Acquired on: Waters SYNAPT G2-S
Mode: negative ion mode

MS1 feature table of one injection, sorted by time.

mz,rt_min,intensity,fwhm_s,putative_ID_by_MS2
236.972,0.99,8.6e3,16,
293.034,0.99,7.3e3,16,
381.052,0.99,6.9e3,12,
203.997,0.99,6.9e3,21,
359.098,0.99,6.1e3,12,
206.997,0.99,3.1e3,16,
354.084,0.99,3.0e3,24,
222.992,1.05,7.2e4,12,
359.074,1.05,1.5e4,17,
117.019,1.05,1.4e4,17,
157.014,1.05,1.0e4,26,
143.035,1.05,5.8e3,25,
168.981,1.05,4.8e3,17,
135.030,1.05,4.1e3,21,
289.057,1.05,3.8e3,29,
217.036,1.05,3.0e3,21,
218.997,1.11,7.7e4,12,C7H7O6S-
263.023,1.11,1.6e4,25,
324.073,1.11,1.6e4,16,
281.028,1.11,6.3e3,29,
227.068,1.11,6.2e3,12,
139.040,1.11,5.0e3,12,
389.109,1.11,4.1e3,24,
308.081,1.11,3.8e3,21,
130.051,1.11,3.1e3,16,
343.029,1.11,2.8e3,21,
258.992,1.20,3.2e5,17,C9H7O7S-
328.046,1.20,7.0e4,17,
463.110,1.20,4.8e4,17,
319.068,1.20,3.1e4,17,
424.039,1.20,2.3e4,13,
192.982,1.20,2.2e4,17,
277.003,1.20,2.0e4,17,
280.974,1.20,1.9e4,17,
187.008,1.20,1.8e4,17,
215.002,1.20,1.7e4,17,
135.045,1.20,6.1e3,17,
296.948,1.20,5.9e3,25,
165.022,1.20,4.4e3,24,
250.039,1.20,3.9e3,29,
234.992,1.25,6.4e4,12,C7H7O7S-
182.046,1.25,2.2e4,24,
329.088,1.25,1.6e4,20,
174.077,1.25,1.5e4,22,
263.078,1.25,1.3e4,25,
162.023,1.25,6.7e3,24,
155.035,1.25,6.4e3,17,
186.077,1.25,5.7e3,17,
383.120,1.25,4.0e3,20,
254.991,1.25,3.7e3,17,
200.987,1.25,3.4e3,22,
204.982,1.34,1.3e6,13,
125.024,1.34,1.2e5,17,
232.977,1.34,2.8e4,13,
336.073,1.34,2.1e4,25,
203.998,1.34,1.1e4,22,
142.051,1.34,6.1e3,20,
141.019,1.34,5.5e3,17,
213.089,1.34,5.0e3,17,
216.088,1.34,4.4e3,17,
123.009,1.34,4.2e3,25,
188.003,1.39,3.8e5,12,C6H6NO4S-
202.073,1.39,6.5e4,17,
218.997,1.39,5.0e4,25,C7H7O6S-
108.045,1.39,1.7e4,17,
265.093,1.39,7.0e3,17,
301.998,1.39,6.3e3,17,
309.119,1.39,5.2e3,12,
244.083,1.39,4.2e3,25,
158.082,1.39,2.5e3,13,
381.013,1.48,3.4e5,12,C12H13O12S-
301.056,1.48,1.0e5,15,
272.992,1.48,3.3e4,15,
402.995,1.48,2.4e4,12,
323.038,1.48,1.1e4,15,
291.018,1.48,9.2e3,15,
248.971,1.48,8.2e3,20,
220.976,1.48,6.5e3,15,
195.052,1.48,4.1e3,20,
193.035,1.48,4.0e3,20,
270.110,1.48,4.0e3,15,
238.021,1.48,3.5e3,25,
169.014,1.48,3.4e3,20,
250.076,1.48,2.7e3,29,
253.083,1.48,2.6e3,12,
227.997,1.53,3.9e4,20,C8H6NO5S-
254.981,1.53,1.6e4,17,
271.990,1.53,1.2e4,12,
148.040,1.53,3.3e3,12,
252.055,1.53,2.8e3,17,
234.008,1.53,2.6e3,25,
216.909,1.59,5.4e4,20,
215.104,1.59,3.8e4,12,
331.067,1.59,2.4e4,24,
190.018,1.59,1.1e4,15,
264.055,1.59,1.0e4,29,
147.066,1.59,1.0e4,15,
173.093,1.59,7.7e3,20,
218.905,1.59,4.8e3,15,
342.083,1.59,4.6e3,24,
232.883,1.59,4.6e3,20,
399.024,1.59,3.8e3,15,
263.023,1.67,1.1e5,13,C9H11O7S-
194.927,1.67,1.2e4,24,
247.839,1.67,5.3e3,17,
265.019,1.67,4.0e3,20,
273.061,1.67,3.3e3,15,
301.056,1.73,3.2e5,17,C12H13O9-
315.072,1.73,1.0e5,33,
274.003,1.73,9.3e4,20,
113.024,1.73,3.2e4,12,
285.061,1.73,3.1e4,20,
421.005,1.73,1.7e4,13,
183.030,1.73,1.5e4,20,
435.022,1.73,7.4e3,17,
139.040,1.73,6.9e3,29,
437.039,1.73,4.0e3,17,
243.992,1.73,3.7e3,29,
511.077,1.73,3.4e3,13,
103.004,1.73,2.6e3,33,
232.976,1.81,4.7e5,17,C7H5O7S-
357.083,1.81,2.1e5,14,
153.019,1.81,1.0e5,17,
249.007,1.81,2.5e4,24,
234.973,1.81,1.5e4,22,
232.028,1.81,1.0e4,21,
263.077,1.81,8.5e3,12,
255.051,1.81,8.1e3,25,
188.093,1.81,8.0e3,12,
260.023,1.81,7.7e3,17,
131.035,1.81,5.5e3,24,
218.013,1.81,3.5e3,47,
162.023,1.81,3.3e3,59,
377.108,1.81,2.7e3,12,
246.992,1.88,2.0e6,12,C8H7O7S-
261.008,1.88,1.2e6,17,
167.035,1.88,2.7e5,12,
233.012,1.88,2.5e5,17,
203.002,1.88,9.7e4,17,
123.045,1.88,7.3e4,12,
125.024,1.88,7.1e4,21,
255.992,1.88,2.2e4,17,
277.002,1.88,1.9e4,17,
153.056,1.88,1.8e4,21,
176.035,1.88,1.7e4,26,
380.957,1.88,1.5e4,12,
197.045,1.88,1.4e4,17,
282.989,1.88,6.6e3,29,
128.035,1.88,5.7e3,43,
373.078,1.88,4.6e3,34,
327.072,1.88,2.5e3,47,
230.997,1.96,6.5e5,12,C8H7O6S-
231.994,1.96,1.7e5,12,
151.040,1.96,4.5e4,12,
232.994,1.96,3.4e4,12,
137.061,1.96,3.4e4,12,
216.981,1.96,2.8e4,21,
152.035,1.96,1.6e4,12,
108.022,1.96,1.4e4,16,
369.083,1.96,9.7e3,21,
262.987,1.96,8.7e3,12,
259.995,1.96,7.6e3,30,
278.070,1.96,4.4e3,16,
288.019,1.96,3.6e3,12,
324.112,1.96,3.3e3,21,
188.986,2.02,3.7e6,17,C6H5O5S-
109.029,2.02,6.2e5,17,
204.981,2.02,2.8e5,21,C6H5O6S-
144.045,2.02,8.0e4,16,
187.007,2.02,3.7e4,26,
355.066,2.02,2.1e4,12,
395.029,2.02,2.0e4,17,
309.010,2.02,1.6e4,25,
313.056,2.02,1.2e4,16,
137.024,2.02,1.2e4,25,
471.162,2.02,1.0e4,38,
399.093,2.02,9.1e3,21,
107.050,2.02,8.7e3,16,
165.019,2.02,6.4e3,21,
209.030,2.02,6.3e3,16,
123.008,2.02,5.1e3,16,
148.040,2.02,3.8e3,30,
169.014,2.02,3.6e3,30,
274.987,2.02,3.6e3,25,
707.110,2.02,3.5e3,26,
198.077,2.02,3.1e3,16,
272.024,2.02,3.0e3,12,
258.007,2.02,2.9e3,26,
273.007,2.08,9.3e5,12,C10H9O7S-
242.997,2.08,4.1e5,16,
193.051,2.08,2.5e5,12,
163.040,2.08,1.3e5,16,
336.072,2.08,7.1e4,25,
341.087,2.08,4.8e4,16,
181.050,2.08,2.6e4,30,
303.018,2.08,1.8e4,16,
229.018,2.08,1.5e4,25,
329.087,2.08,1.4e4,30,
223.061,2.08,1.2e4,17,
433.114,2.08,1.2e4,12,
